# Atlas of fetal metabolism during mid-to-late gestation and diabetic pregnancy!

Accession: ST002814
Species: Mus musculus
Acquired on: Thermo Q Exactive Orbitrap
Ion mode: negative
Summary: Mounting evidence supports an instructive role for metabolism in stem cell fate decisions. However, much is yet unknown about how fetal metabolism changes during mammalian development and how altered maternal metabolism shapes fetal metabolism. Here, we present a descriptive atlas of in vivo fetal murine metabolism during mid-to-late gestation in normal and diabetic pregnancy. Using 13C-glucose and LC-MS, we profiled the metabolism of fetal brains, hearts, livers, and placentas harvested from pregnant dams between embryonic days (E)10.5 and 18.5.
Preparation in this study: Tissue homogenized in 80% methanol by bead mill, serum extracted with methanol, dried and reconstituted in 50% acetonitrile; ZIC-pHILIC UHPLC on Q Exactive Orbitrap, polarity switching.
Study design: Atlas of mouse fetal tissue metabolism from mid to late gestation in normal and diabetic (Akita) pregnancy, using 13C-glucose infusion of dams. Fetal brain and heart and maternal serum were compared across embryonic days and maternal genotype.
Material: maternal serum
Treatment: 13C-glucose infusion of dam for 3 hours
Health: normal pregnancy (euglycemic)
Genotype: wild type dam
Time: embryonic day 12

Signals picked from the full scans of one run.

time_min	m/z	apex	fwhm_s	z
1.77	273.1331	2.3e5	25	-
1.77	239.1388	2.2e5	25	-
1.77	602.3072	1.9e5	14	-
1.77	139.0746	1.8e5	16	-
1.82	342.2267	4.5e5	25	-
1.82	340.2109	3.9e5	22	-
1.82	182.1170	3.9e5	22	-
1.82	363.2161	3.9e5	19	-
1.82	198.1119	3.7e5	33	-
1.82	433.2333	3.5e5	22	-
1.82	415.2611	3.5e5	19	-
1.82	279.1223	3.3e5	19	-
1.82	258.1153	3.0e5	11	-
1.82	196.1327	2.7e5	16	-
1.82	193.0854	2.6e5	19	-
1.82	299.2212	2.4e5	11	-
1.82	151.0383	2.4e5	25	-
1.82	240.1593	2.2e5	14	-
1.86	280.1998	4.3e5	14	-
1.86	293.1956	3.1e5	17	-
1.86	159.1372	3.1e5	14	-
1.86	554.3064	3.0e5	16	-
1.86	119.0483	2.9e5	22	-
1.86	153.0903	2.5e5	22	-
1.86	255.2601	2.4e5	19	-
1.86	227.1274	2.3e5	19	-
1.86	570.3383	2.2e5	22	-
1.91	224.1276	4.8e5	25	-
1.91	197.1167	4.6e5	17	-
1.91	375.1794	4.1e5	17	-
1.91	431.2085	3.6e5	11	-
1.91	403.0177	3.4e5	11	-
1.91	113.0591	3.3e5	25	-
1.91	255.1339	3.1e5	14	-
1.91	143.0695	2.6e5	14	-
1.91	198.1483	2.5e5	20	-
1.91	150.9466	2.2e5	17	-
1.91	313.1273	1.3e5	17	-
1.95	241.1065	4.8e5	22	-
1.95	285.1247	4.6e5	14	-
1.95	514.2816	4.1e5	11	-
1.95	173.1165	2.9e5	14	-
1.95	331.1899	2.5e5	17	-
1.95	145.1216	2.5e5	11	-
1.95	257.1020	2.3e5	19	-
1.95	201.1116	2.2e5	17	-
1.95	271.1177	2.2e5	17	-
1.95	225.1118	2.0e5	22	-
1.95	239.0910	2.0e5	17	-
1.95	416.1413	1.8e5	17	-
1.95	170.0264	1.7e5	11	-
2.00	145.0852	4.2e5	8	-
2.00	378.2393	4.2e5	8	-
2.00	183.1011	4.2e5	25	-
2.00	257.1745	4.2e5	17	-
2.00	267.1227	4.1e5	14	-
2.00	169.0853	3.8e5	27	-
2.00	187.0959	3.3e5	14	-
2.00	211.0961	3.2e5	19	-
2.00	214.1433	3.1e5	17	-
2.00	215.0909	3.1e5	11	-
2.00	267.0863	2.9e5	8	-
2.00	267.1587	2.9e5	17	-
2.00	299.1479	2.7e5	28	-
2.00	213.0754	2.4e5	14	-
2.00	243.0858	2.3e5	17	-
2.00	229.1067	2.2e5	11	-
2.00	285.1326	2.1e5	28	-
2.00	189.1117	2.1e5	22	-
2.00	197.0803	1.9e5	17	-
2.00	391.2109	1.9e5	11	-
2.00	203.0908	1.8e5	17	-
2.00	201.0752	1.8e5	32	-
2.00	269.1018	1.8e5	11	-
2.00	259.1174	1.8e5	19	-
2.00	167.0697	1.7e5	14	-
2.00	213.1116	1.7e5	14	-
2.05	230.1383	3.1e5	9	-
2.05	214.1068	2.7e5	9	-
2.05	259.1108	2.3e5	9	-
2.05	215.0004	1.9e5	17	-
2.05	171.0646	1.4e5	29	-
2.09	144.0437	1.3e5	18	-
2.09	245.0377	7.6e4	18	-
2.14	203.0004	2.9e5	15	-
2.14	137.0226	2.3e5	21	-
2.14	171.0104	1.7e5	21	-
2.14	93.0327	1.5e5	24	-
2.14	207.1221	1.2e5	24	-
2.14	255.1845	9.8e4	18	-
2.14	182.9540	8.7e4	24	-
2.19	190.0527	3.3e5	45	-
2.19	168.0484	1.4e5	288	-
2.19	246.1333	1.2e5	52	-
2.19	173.9891	8.5e4	12	-
2.19	115.0019	8.1e4	70	-
2.19	231.0859	5.9e4	48	-
2.24	91.0204	2.7e5	33	-
2.24	206.0207	2.6e5	18	-
2.24	103.0747	1.8e5	27	-
2.24	156.0648	1.4e5	45	-
2.24	165.0540	1.4e5	36	-
2.24	242.0058	1.3e5	18	-
2.24	353.0083	1.3e5	15	-
2.24	171.1121	9.8e4	27	-
2.24	280.3904	9.6e4	18	-
2.24	214.9865	8.9e4	18	-
2.24	161.1166	7.1e4	27	-
2.24	78.9570	7.0e4	24	-
2.24	173.0499	5.7e4	15	-
2.24	222.9998	5.1e4	18	-
2.29	243.0219	1.4e5	21	-
2.29	249.0867	1.2e5	45	-
2.29	358.0679	5.1e4	15	-
2.34	206.1381	3.0e5	42	1
2.34	182.9709	9.1e4	112	-
2.34	200.0371	6.1e4	43	-
2.34	139.0052	6.1e4	18	-
2.34	171.0547	4.9e4	40	-
2.34	134.0594	4.3e4	36	-
2.34	184.9321	3.9e4	81	-
2.39	173.9850	1.3e5	15	-
2.39	200.0912	7.4e4	55	-
2.39	417.1172	4.7e4	49	-
2.39	135.0645	3.6e4	27	-
2.39	111.0434	3.5e4	43	-
2.44	245.0917	1.8e5	43	-
2.44	192.9890	7.4e4	31	-
2.44	98.0231	6.7e4	80	-
2.44	89.0591	5.6e4	24	-
2.44	247.0267	5.3e4	18	-
2.44	185.0438	5.0e4	37	-
2.44	184.8934	3.4e4	40	-
2.44	188.0335	2.9e4	31	-
2.44	229.1431	2.9e4	68	-
2.49	99.0435	4.7e5	40	-
2.49	182.9376	8.6e4	31	-
2.49	243.1588	3.4e4	33	-
2.49	116.0417	3.2e4	21	-
2.54	138.0179	1.0e5	92	-
2.54	727.3695	8.2e4	31	-
2.54	93.0160	4.6e4	265	-
2.54	295.0808	4.5e4	49	-
2.54	133.0852	4.0e4	33	-
2.54	127.0495	3.0e4	40	-
2.54	277.0583	2.7e4	28	-
2.59	121.0390	3.4e5	21	-
2.59	241.0815	1.7e5	34	-
2.59	98.9541	1.3e5	15	-
2.59	217.0160	7.0e4	21	-
2.59	183.0646	3.8e4	34	-
2.59	105.0540	3.0e4	259	-
2.59	102.0365	2.8e4	253	-
2.59	246.0954	2.4e4	31	-
2.65	146.0264	1.8e5	43	-
2.65	263.0582	1.2e5	43	-
2.65	165.0210	4.9e4	37	-
2.65	304.0770	3.5e4	24	-
2.65	174.0214	3.0e4	40	-
2.70	176.0370	2.7e5	43	-
2.70	182.9539	8.5e4	40	-
2.70	99.0071	7.3e4	46	-
2.70	187.0596	6.5e4	83	-
2.70	276.1437	3.8e4	53	-
2.70	161.0803	3.1e4	56	-
2.75	151.0495	4.1e5	28	1
2.75	242.9815	3.4e5	40	-
2.75	144.0648	1.9e5	46	-
2.75	173.0438	6.1e4	116	-
2.75	217.0702	4.5e4	59	-
2.75	182.9461	3.9e4	18	-
2.75	125.0227	3.1e4	37	-
2.75	87.0347	3.1e4	34	-
2.75	174.1118	2.4e4	18	-
2.75	114.0543	2.3e4	86	-
2.75	121.0747	2.2e4	18	-
2.75	241.0468	2.1e4	31	-
2.80	361.0441	1.7e5	52	1
2.80	182.8985	1.0e5	12	-
2.80	235.1170	4.8e4	44	-
2.80	672.3996	3.8e4	31	-
2.80	280.3117	3.3e4	19	-
2.80	152.9845	2.9e4	22	-
2.80	637.3383	2.7e4	12	-
2.80	208.0938	2.7e4	28	-
2.80	141.0540	2.2e4	34	-
2.80	255.1847	2.2e4	22	-
2.84	138.0543	6.8e4	44	-
2.84	191.0809	6.0e4	40	-
2.84	231.0759	5.7e4	40	-
2.84	186.0755	5.4e4	52	-
2.84	144.0107	4.4e4	40	-
2.84	167.0456	3.9e4	69	-
2.84	100.0209	3.8e4	40	-
2.84	113.0339	3.4e4	50	-
2.84	165.0304	2.4e4	28	-
2.84	227.1274	2.0e4	63	-
2.90	142.0492	1.2e5	53	-
2.90	124.9897	9.7e4	22	-
2.90	137.0339	7.3e4	44	-
2.90	211.0360	5.1e4	37	-
2.90	232.1176	3.7e4	47	-
2.90	184.9508	3.2e4	65	-
2.90	255.2745	2.9e4	16	-
2.90	87.0522	2.9e4	28	-
2.90	87.0652	2.6e4	31	-
2.90	192.0319	2.4e4	38	-
2.90	224.0309	1.7e4	13	-
2.95	199.0595	2.5e5	16	-
2.95	155.0696	2.0e5	16	-
2.95	188.0912	1.2e5	82	-
2.95	154.0618	1.2e5	16	-
2.95	204.9796	8.1e4	22	-
2.95	186.0544	6.5e4	41	-
2.95	184.9663	5.9e4	34	-
2.95	182.9294	5.5e4	111	-
2.95	177.0211	4.7e4	31	-
2.95	97.0642	2.8e4	13	-
2.95	169.0161	2.7e4	19	-
2.95	237.1330	1.6e4	35	-
3.01	119.0696	1.7e5	31	-
3.01	153.0305	5.1e4	41	-
3.01	229.1178	4.1e4	43	-
3.01	713.3538	4.0e4	22	1
3.01	173.0996	2.6e4	53	-
3.01	224.0584	2.2e4	25	-
3.01	152.0447	2.1e4	25	-
3.01	284.0871	1.5e4	16	-
3.06	151.0148	7.0e4	44	-
3.06	167.0521	2.6e4	250	-
3.11	133.9900	2.1e5	25	-
3.11	227.0658	1.6e5	32	1
3.11	445.0762	7.1e4	25	1
3.11	290.0617	4.7e4	32	-
3.11	233.0111	4.5e4	29	-
3.11	197.9617	4.5e4	22	-
3.11	203.9956	3.4e4	47	-
3.11	162.0213	3.3e4	54	-
3.11	359.0285	3.1e4	48	-
3.11	166.1092	2.4e4	240	-
3.11	249.0481	2.4e4	19	-
3.11	397.1708	2.1e4	16	-
3.11	210.0427	1.9e4	13	-
3.16	103.0267	6.0e4	13	-
3.16	203.0005	3.6e4	25	-
3.16	152.0004	2.7e4	25	-
3.16	438.1527	1.7e4	16	-
3.22	227.9957	7.7e4	32	-
3.22	415.1523	3.5e4	22	-
3.22	432.1387	2.7e4	19	-
3.22	392.9638	2.6e4	44	-
3.22	145.0124	2.3e4	25	-
3.22	190.0493	2.1e4	35	-
3.27	182.9557	9.2e4	70	-
3.27	182.9542	9.1e4	136	-
3.27	226.0470	5.6e4	32	-
3.27	172.0599	3.9e4	60	-
3.27	144.0284	3.7e4	54	-
3.27	181.0850	2.2e4	48	-
3.32	136.9896	1.5e5	25	-
3.32	215.1022	8.2e4	54	-
3.32	103.0495	6.6e4	35	-
3.32	259.0129	5.7e4	48	-
3.32	279.9942	3.8e4	22	-
3.32	290.0278	2.4e4	115	-
3.32	103.0526	2.4e4	19	-
3.32	312.0096	2.1e4	67	-
3.32	188.0335	1.7e4	28	-
3.32	266.0397	1.6e4	13	-
3.32	240.1421	1.5e4	64	-
3.32	136.0387	1.2e4	16	-
3.37	390.9672	6.1e4	41	-
3.37	222.0757	4.6e4	47	-
3.37	182.9958	4.5e4	13	-
3.37	188.9377	3.9e4	115	-
3.37	138.9397	2.9e4	118	-
3.37	182.0442	2.8e4	41	-
3.37	100.0387	2.7e4	51	-
3.37	378.0300	2.5e4	22	-
3.37	140.9764	2.2e4	86	-
3.37	111.0071	1.8e4	45	-
3.37	94.9914	1.7e4	19	-
3.43	179.0334	1.7e5	32	1
3.43	207.0859	7.1e4	42	-
3.43	204.9116	2.9e4	102	-
3.43	184.9679	1.9e4	32	-
3.43	281.0974	1.6e4	32	-
3.48	440.0745	7.8e4	16	1
3.48	211.9686	5.4e4	16	-
3.48	212.0821	4.9e4	22	-
3.48	215.0718	3.1e4	25	-
3.48	182.9816	2.7e4	38	-
3.48	256.1176	2.4e4	13	-
3.48	134.0455	2.3e4	115	-
3.48	88.0024	1.3e4	22	-
3.53	90.0172	2.2e5	32	-
3.53	132.0107	1.7e5	32	-
3.53	233.9828	1.3e5	19	-
3.53	423.0881	1.1e5	22	1
3.53	385.9657	7.2e4	22	-
3.53	200.0007	7.1e4	29	-
3.53	116.9578	7.0e4	203	-
3.53	79.9553	6.6e4	87	-
3.53	446.9917	5.4e4	13	-
3.53	273.9755	3.6e4	19	-
3.53	212.9998	3.5e4	16	-
3.53	431.1101	3.4e4	16	-
3.53	133.0505	3.2e4	22	-
3.53	122.0230	3.0e4	61	-
3.53	249.9569	2.6e4	16	-
3.53	138.9857	2.1e4	73	-
3.53	195.0318	2.1e4	29	-
3.53	166.0453	1.9e4	32	-
3.53	341.0861	1.6e4	42	-
3.53	127.0496	1.6e4	45	-
3.53	182.9418	1.5e4	19	-
3.53	479.1214	1.5e4	29	-
3.53	118.9025	1.4e4	25	-
3.59	212.0350	5.7e4	16	-
3.59	257.1019	1.7e4	22	-
3.64	165.0540	1.2e5	32	-
3.64	163.0383	5.8e4	45	-
3.64	153.0176	2.5e4	32	-
3.64	392.0667	2.2e4	42	-
3.64	440.1386	1.8e4	13	-
3.64	121.0642	1.7e4	35	-
3.64	400.0523	1.6e4	22	-
3.64	259.9195	1.5e4	26	-
3.64	236.1724	1.4e4	29	-
3.69	221.0287	2.4e5	35	1
3.69	159.0645	1.2e5	16	-
3.69	129.0176	1.2e5	52	1
3.69	394.9933	4.8e4	39	-
3.69	432.1156	3.6e4	35	-
3.69	119.0485	3.3e4	35	-
3.69	402.0115	3.3e4	16	-
3.69	184.9527	2.6e4	58	-
3.69	240.0838	2.5e4	42	-
3.69	407.0131	2.1e4	13	-
3.69	443.0654	1.7e4	19	-
3.69	275.9339	1.7e4	61	-
3.69	297.9156	1.7e4	51	-
3.69	189.0322	1.4e4	29	-
3.69	80.0101	1.1e4	26	-
3.74	117.0176	3.7e5	36	1
3.74	171.0759	6.5e4	55	-
3.74	180.0321	3.1e4	52	-
3.74	215.1273	2.6e4	61	-
3.74	197.9563	2.6e4	86	-
3.74	411.0395	2.5e4	16	-
3.74	269.0782	2.5e4	45	-
3.74	210.9846	2.4e4	19	-
3.74	361.1416	2.0e4	39	-
3.74	243.0108	2.0e4	26	-
3.74	358.8785	1.9e4	45	-
3.74	320.8937	1.9e4	58	-
3.74	380.9037	1.7e4	39	-
3.74	250.9771	1.7e4	23	-
3.74	402.9790	1.6e4	16	-
3.74	143.0108	1.2e4	32	-
3.80	130.0492	2.9e5	51	1
3.80	189.0024	2.2e5	26	1
3.80	164.0006	1.7e5	26	-
3.80	174.0543	1.5e5	29	-
3.80	103.0489	1.4e5	13	-
3.80	110.9740	1.3e5	26	-
3.80	71.0122	1.1e5	68	-
3.80	147.0645	8.2e4	48	-
3.80	103.0345	7.4e4	19	-
3.80	208.1174	7.3e4	39	-
3.80	183.0301	6.6e4	68	-
3.80	161.0074	6.6e4	32	-
3.80	298.9120	6.2e4	74	-
3.80	190.0164	4.6e4	29	-
3.80	202.0706	4.3e4	49	-
3.80	356.0274	3.9e4	16	-
3.80	220.9347	3.7e4	105	-
3.80	256.1541	2.9e4	13	-
3.80	197.0570	2.7e4	42	-
3.80	215.0658	2.1e4	61	-
3.80	148.0057	1.9e4	20	-
3.80	335.9002	1.8e4	42	-
3.80	214.9865	1.6e4	19	-
3.80	260.1279	1.4e4	48	-
3.80	240.0976	1.4e4	39	-
3.85	182.9901	1.2e5	61	-
3.85	185.0118	1.1e5	45	2
3.85	371.0323	1.0e5	48	1
3.85	198.9527	9.0e4	111	-
3.85	339.9813	7.8e4	26	-
3.85	298.1046	5.7e4	45	-
3.85	182.9738	3.4e4	23	-
3.85	354.9905	2.3e4	29	-
3.85	410.0400	1.8e4	64	-
3.85	130.0645	1.8e4	23	-
3.85	169.0603	1.7e4	42	-
3.85	265.1467	1.5e4	23	-
3.85	187.9982	1.5e4	26	-
3.85	199.9524	1.2e4	35	-
3.91	112.0499	4.6e5	32	1
